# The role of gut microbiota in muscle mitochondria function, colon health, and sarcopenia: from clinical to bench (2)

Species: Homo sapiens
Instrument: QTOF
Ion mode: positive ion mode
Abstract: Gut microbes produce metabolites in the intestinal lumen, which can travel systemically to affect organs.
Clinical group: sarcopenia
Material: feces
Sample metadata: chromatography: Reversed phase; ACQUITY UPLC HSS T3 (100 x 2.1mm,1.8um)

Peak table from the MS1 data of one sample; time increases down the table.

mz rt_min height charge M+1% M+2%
187.120 4.36 4.7e2 - - -
145.017 4.36 3.3e2 - - -
101.096 4.36 6.6e2 - - -
264.075 4.36 5.8e2 - - -
381.093 4.36 5.3e2 - - -
376.138 4.36 5.1e2 - - -
305.149 4.36 4.4e2 - - -
55.055 4.37 6.1e2 - - -
381.140 4.37 3.2e2 - - -
164.071 4.38 1.3e3 - - -
375.129 4.38 8.7e2 - - -
695.322 4.38 8.2e2 - - -
57.071 4.38 4.8e2 - - -
245.124 4.38 4.5e2 - - -
136.075 4.38 4.3e2 - - -
385.160 4.38 4.0e2 - - -
373.174 4.38 4.0e2 - - -
383.110 4.40 1.2e3 - - -
466.232 4.40 4.4e2 - - -
378.153 4.40 4.4e2 - - -
367.208 4.41 3.0e2 - - -
372.237 4.41 7.4e2 - - -
302.986 4.41 4.5e2 - - -
277.141 4.41 4.0e2 - - -
311.146 4.42 3.1e2 - - -
213.149 4.42 3.1e2 - - -
365.195 4.42 2.9e2 - - -
309.167 4.43 5.1e2 - - -
591.315 4.43 4.5e2 - - -
95.086 4.43 4.3e2 - - -
95.049 4.44 2.7e2 - - -
197.153 4.45 3.1e2 - - -
175.028 4.45 2.8e2 - - -
349.199 4.45 2.6e2 - - -
337.163 4.46 4.3e2 - - -
262.981 4.47 3.7e2 - - -
232.094 4.47 2.9e2 - - -
163.093 4.48 9.7e2 - - -
162.086 4.48 8.2e2 - - -
330.227 4.48 7.8e2 - - -
495.280 4.48 7.5e2 - - -
135.099 4.48 6.8e2 - - -
315.087 4.48 6.5e2 - - -
134.091 4.48 5.1e2 - - -
147.098 4.48 3.2e2 - - -
282.138 4.49 1.0e3 - - -
446.258 4.49 8.6e2 - - -
472.292 4.49 8.1e2 - - -
304.120 4.49 8.1e2 - - -
195.139 4.49 7.6e2 - - -
258.130 4.49 4.9e2 - - -
501.285 4.50 5.0e2 - - -
306.264 4.51 7.1e2 - - -
281.114 4.51 6.3e2 - - -
373.173 4.51 1.1e3 - - -
146.060 4.51 9.7e2 - - -
226.108 4.51 4.4e2 - - -
165.128 4.51 4.4e2 - - -
355.165 4.52 4.3e2 - - -
321.180 4.53 9.7e2 - - -
343.162 4.53 7.2e2 - - -
263.125 4.53 2.8e2 - - -
267.121 4.54 3.9e2 - - -
199.133 4.54 3.8e2 - - -
107.967 4.54 2.6e2 - - -
309.167 4.55 4.3e2 - - -
338.967 4.55 4.1e2 - - -
197.117 4.55 3.7e2 - - -
127.075 4.55 3.6e2 - - -
310.202 4.56 8.6e2 - - -
402.284 4.56 7.7e2 - - -
367.209 4.56 5.3e2 - - -
95.049 4.56 3.8e2 - - -
307.151 4.56 3.5e2 - - -
363.177 4.56 2.9e2 - - -
196.097 4.56 5.7e2 - - -
294.137 4.56 5.3e2 - - -
87.044 4.56 4.9e2 - - -
213.149 4.56 3.9e2 - - -
113.060 4.56 3.9e2 - - -
297.168 4.56 3.7e2 - - -
312.217 4.57 6.9e2 - - -
214.107 4.57 6.2e2 - - -
338.161 4.57 4.0e2 - - -
339.178 4.57 3.8e2 - - -
379.149 4.58 5.4e2 - - -
85.065 4.58 2.6e2 - - -
349.175 4.59 8.1e2 - - -
257.009 4.59 7.6e2 - - -
507.272 4.59 5.1e2 - - -
448.341 4.60 1.1e3 1 35 -
175.006 4.60 7.9e2 - - -
371.159 4.60 6.7e2 - - -
430.331 4.61 1.1e3 - - -
224.092 4.61 9.9e2 - - -
216.033 4.61 9.5e2 - - -
133.086 4.61 4.3e2 - - -
363.129 4.61 3.5e2 - - -
317.150 4.61 3.4e2 - - -
301.154 4.61 1.3e3 - - -
235.027 4.61 9.2e2 - - -
621.326 4.61 7.9e2 - - -
325.153 4.61 7.9e2 - - -
675.275 4.61 6.7e2 - - -
689.313 4.61 6.7e2 - - -
245.115 4.61 5.1e2 - - -
148.076 4.61 5.0e2 - - -
343.162 4.62 1.2e3 - - -
180.102 4.62 8.8e2 - - -
151.096 4.62 8.6e2 - - -
95.085 4.63 4.2e2 - - -
224.186 4.63 3.8e2 - - -
273.160 4.63 3.3e2 - - -
197.154 4.64 4.0e2 - - -
332.206 4.64 3.8e2 - - -
307.190 4.64 3.0e2 - - -
196.134 4.65 6.2e2 - - -
267.158 4.65 4.9e2 - - -
262.982 4.65 3.7e2 - - -
309.206 4.66 7.2e2 - - -
374.254 4.66 6.6e2 - - -
640.304 4.66 6.1e2 - - -
333.144 4.66 5.8e2 - - -
355.126 4.66 4.9e2 - - -
338.968 4.66 3.6e2 - - -
179.106 4.66 3.3e2 - - -
127.075 4.66 3.1e2 - - -
193.122 4.66 2.8e2 - - -
357.142 4.66 1.1e3 - - -
301.118 4.66 8.5e2 - - -
349.198 4.66 4.2e2 - - -
237.110 4.66 2.8e2 - - -
104.993 4.67 3.4e2 - - -
175.028 4.67 3.3e2 - - -
251.162 4.67 2.8e2 - - -
155.047 4.68 6.3e2 - - -
589.300 4.68 5.5e2 - - -
127.015 4.68 4.9e2 - - -
635.279 4.71 5.2e2 - - -
315.136 4.72 6.4e2 - - -
931.452 4.74 7.0e2 1 49 -
659.302 4.75 6.8e2 - - -
357.118 4.75 5.7e2 - - -
637.321 4.75 5.4e2 - - -
301.155 4.75 4.7e2 - - -
595.328 4.76 4.1e2 - - -
194.081 4.76 3.8e2 - - -
321.179 4.76 3.5e2 - - -
315.637 4.77 2.9e2 - - -
102.969 4.78 2.7e2 - - -
99.980 4.80 3.8e2 - - -
643.308 4.82 8.6e2 - - -
130.159 4.82 2.9e2 - - -
448.222 4.83 4.9e2 - - -
261.101 4.84 3.7e2 - - -
310.203 4.84 3.4e2 - - -
114.948 4.84 3.0e2 - - -
157.974 4.84 2.7e2 - - -
221.116 4.86 2.8e2 - - -
265.140 4.88 3.0e2 - - -
418.212 4.88 2.9e2 - - -
345.097 4.90 9.1e2 - - -
367.209 4.90 3.0e2 - - -
300.217 4.91 2.9e2 - - -
232.094 4.93 9.2e2 - - -
240.123 4.93 6.0e2 - - -
403.162 4.94 1.1e3 - - -
194.081 4.94 4.9e2 - - -
573.230 4.94 3.5e2 - - -
336.253 4.94 2.3e2 - - -
373.173 4.95 4.6e2 - - -
82.998 4.95 3.7e2 - - -
196.097 4.96 3.1e2 - - -
661.321 4.97 2.9e2 - - -
81.070 4.98 4.5e2 - - -
336.217 4.99 3.2e2 - - -
187.064 5.00 4.1e2 - - -
277.140 5.00 3.2e2 - - -
195.138 5.00 7.7e2 - - -
663.336 5.00 5.4e2 - - -
127.075 5.00 3.0e2 - - -
589.301 5.01 3.7e2 - - -
211.133 5.01 3.6e2 - - -
193.122 5.01 2.7e2 - - -
130.159 5.02 2.6e2 - - -
310.204 5.03 3.9e2 - - -
159.992 5.03 2.5e2 - - -
181.123 5.04 4.4e2 - - -
396.271 5.05 1.1e3 - - -
283.189 5.05 2.4e2 - - -
267.120 5.05 4.8e2 - - -
331.165 5.05 4.6e2 - - -
85.029 5.05 4.1e2 - - -
114.948 5.05 2.2e2 - - -
243.159 5.06 4.8e2 - - -
651.337 5.09 1.0e3 1 41 -
387.188 5.09 6.5e2 - - -
281.135 5.09 2.8e2 - - -
300.218 5.09 2.3e2 - - -
186.119 5.10 4.4e2 - - -
235.131 5.11 6.3e2 - - -
545.311 5.12 9.2e2 1 42 -
297.168 5.13 3.4e2 - - -
114.065 5.14 9.3e2 - - -
98.070 5.15 9.6e2 - - -
345.051 5.15 8.0e2 - - -
635.163 5.15 7.4e2 - - -
259.097 5.15 9.0e2 - - -
428.173 5.15 6.7e2 - - -
242.129 5.15 6.6e2 - - -
146.071 5.15 5.1e2 - - -
130.159 5.15 2.9e2 - - -
163.042 5.16 5.0e2 - - -
133.031 5.16 4.1e2 - - -
331.165 5.17 4.9e2 - - -
240.987 5.17 3.5e2 - - -
173.961 5.17 2.6e2 - - -
107.967 5.18 3.7e2 - - -
339.178 5.18 3.6e2 - - -
577.336 5.19 6.1e2 - - -
225.148 5.20 7.4e2 - - -
266.102 5.20 5.5e2 - - -
102.969 5.20 3.4e2 - - -
355.165 5.20 3.4e2 - - -
363.179 5.20 2.9e2 - - -
387.189 5.21 1.2e3 - - -
342.227 5.21 5.7e2 - - -
210.112 5.21 3.8e2 - - -
175.028 5.21 3.1e2 - - -
750.377 5.22 5.6e2 - - -
279.122 5.22 5.5e2 - - -
113.060 5.23 3.7e2 - - -
265.141 5.24 5.3e2 - - -
309.167 5.24 3.3e2 - - -
291.158 5.24 2.8e2 - - -
269.137 5.24 2.4e2 - - -
251.125 5.25 3.2e2 - - -
307.151 5.25 3.1e2 - - -
706.358 5.25 9.4e2 1 55 -
319.165 5.26 9.8e2 - - -
295.152 5.26 4.9e2 - - -
487.206 5.27 8.1e2 - - -
213.149 5.27 5.8e2 - - -
253.142 5.27 5.6e2 - - -
95.086 5.27 4.7e2 - - -
381.187 5.27 3.5e2 - - -
193.122 5.27 3.3e2 - - -
211.169 5.28 4.8e2 - - -
383.203 5.28 3.4e2 - - -
223.133 5.28 3.0e2 - - -
95.049 5.28 2.9e2 - - -
200.165 5.29 7.4e2 - - -
251.163 5.29 6.4e2 - - -
267.157 5.29 6.0e2 - - -
85.065 5.29 3.7e2 - - -
428.173 5.30 7.7e2 - - -
255.159 5.30 5.6e2 - - -
99.044 5.30 3.6e2 - - -
183.138 5.30 3.4e2 - - -
277.141 5.30 2.7e2 - - -
372.274 5.31 9.3e2 - - -
433.172 5.31 5.9e2 - - -
411.191 5.32 8.2e2 - - -
81.070 5.32 5.7e2 - - -
377.280 5.32 3.3e2 - - -
100.077 5.32 2.5e2 - - -
337.162 5.33 3.2e2 - - -
338.232 5.34 8.0e2 - - -
307.189 5.35 8.0e2 - - -
222.147 5.36 5.0e2 - - -
448.304 5.37 4.0e2 - - -
448.222 5.38 3.6e2 - - -
276.159 5.40 1.0e3 - - -
216.196 5.40 8.4e2 - - -
347.183 5.40 4.6e2 - - -
187.064 5.40 3.6e2 - - -
269.174 5.40 3.2e2 - - -
238.178 5.40 2.8e2 - - -
367.208 5.41 7.2e2 - - -
360.237 5.41 6.0e2 - - -
365.193 5.42 6.0e2 - - -
321.168 5.44 4.1e2 - - -
113.060 5.44 3.0e2 - - -
207.138 5.44 2.9e2 - - -
379.149 5.45 9.5e2 - - -
130.159 5.45 5.0e2 - - -
193.121 5.46 3.6e2 - - -
337.163 5.46 2.6e2 - - -
347.160 5.48 6.5e2 - - -
237.148 5.48 6.1e2 - - -
334.295 5.49 5.0e2 - - -
397.088 5.51 1.2e3 - - -
315.134 5.52 5.8e2 - - -
369.142 5.53 5.7e2 - - -
411.197 5.53 3.3e2 - - -
272.128 5.54 6.1e2 - - -
426.285 5.55 3.5e2 - - -
395.290 5.56 5.1e2 - - -
82.998 5.56 3.9e2 - - -
99.044 5.56 2.9e2 - - -
448.222 5.58 6.0e2 - - -
211.133 5.58 5.5e2 - - -
397.210 5.58 3.8e2 - - -
371.157 5.59 1.1e3 - - -
251.125 5.59 4.2e2 - - -
241.105 5.59 4.0e2 - - -
319.227 5.60 3.8e2 - - -
253.180 5.60 2.4e2 - - -
262.981 5.61 7.4e2 - - -
207.159 5.61 3.2e2 - - -
377.229 5.62 8.4e2 - - -
396.270 5.62 2.7e2 - - -
305.172 5.63 7.5e2 - - -
279.157 5.63 6.1e2 - - -
239.164 5.63 5.6e2 - - -
363.155 5.63 4.2e2 - - -
127.075 5.63 3.6e2 - - -
130.024 5.64 8.2e2 - - -
111.000 5.64 6.0e2 - - -
383.204 5.64 4.0e2 - - -
427.267 5.64 3.5e2 - - -
240.987 5.64 3.3e2 - - -
309.167 5.64 3.2e2 - - -
339.178 5.64 2.9e2 - - -
369.224 5.64 5.1e2 - - -
529.889 5.66 3.2e2 - - -
130.065 5.67 3.5e2 - - -
341.193 5.67 3.4e2 - - -
107.967 5.68 3.6e2 - - -
405.117 5.69 7.0e2 - - -
386.290 5.69 4.4e2 - - -
335.160 5.71 1.1e3 - - -
160.076 5.71 6.9e2 - - -
271.060 5.71 6.1e2 - - -
281.174 5.71 4.9e2 - - -
247.169 5.71 3.7e2 - - -
205.142 5.71 2.7e2 - - -
389.207 5.72 3.8e2 - - -
383.326 5.74 7.6e2 - - -
448.223 5.74 3.1e2 - - -
220.094 5.74 5.0e2 - - -
205.106 5.74 4.1e2 - - -
434.207 5.75 6.2e2 - - -
315.134 5.75 5.4e2 - - -
499.373 5.76 5.6e2 - - -
347.160 5.76 5.1e2 - - -
303.134 5.76 4.2e2 - - -
593.323 5.76 3.7e2 - - -
251.125 5.77 5.1e2 - - -
302.162 5.77 3.8e2 - - -
621.326 5.77 3.8e2 - - -
225.148 5.77 3.6e2 - - -
283.190 5.78 5.0e2 - - -
273.108 5.78 3.6e2 - - -
621.291 5.78 3.6e2 - - -
361.284 5.78 3.5e2 - - -
267.090 5.79 5.4e2 - - -
341.193 5.79 3.8e2 - - -
207.158 5.79 2.7e2 - - -
113.060 5.79 2.6e2 - - -
345.181 5.79 5.5e2 - - -
209.154 5.80 7.6e2 - - -
249.146 5.80 6.2e2 - - -
293.172 5.80 3.4e2 - - -
282.144 5.80 2.9e2 - - -
227.164 5.81 9.6e2 - - -
378.248 5.81 3.8e2 - - -
265.141 5.81 3.6e2 - - -
265.179 5.82 1.1e3 - - -
295.152 5.83 2.9e2 - - -
187.064 5.84 3.7e2 - - -
382.154 5.84 7.8e2 - - -
448.223 5.84 3.4e2 - - -
240.987 5.84 2.7e2 - - -
428.300 5.85 1.2e3 1 30 -
311.221 5.86 3.0e2 - - -
316.248 5.87 6.6e2 - - -
529.890 5.88 3.0e2 - - -
353.229 5.89 1.1e3 1 20 -
348.275 5.89 4.8e2 - - -
130.159 5.89 4.0e2 - - -
289.097 5.89 3.8e2 - - -
300.217 5.90 5.1e2 - - -
353.147 5.92 6.8e2 - - -
299.138 5.92 4.8e2 - - -
187.064 5.92 3.8e2 - - -
629.292 5.94 1.1e3 1 33 -
255.113 5.94 3.3e2 - - -
605.295 5.94 3.0e2 - - -
127.076 5.95 2.9e2 - - -
338.967 5.96 7.3e2 - - -
384.274 5.98 4.3e2 - - -
249.185 5.99 8.2e2 - - -
285.206 5.99 4.8e2 - - -
299.140 5.99 2.8e2 - - -
267.195 5.99 9.8e2 - - -
225.184 5.99 4.0e2 - - -
207.158 5.99 3.4e2 - - -
349.176 5.99 3.1e2 - - -
389.122 6.01 6.2e2 - - -
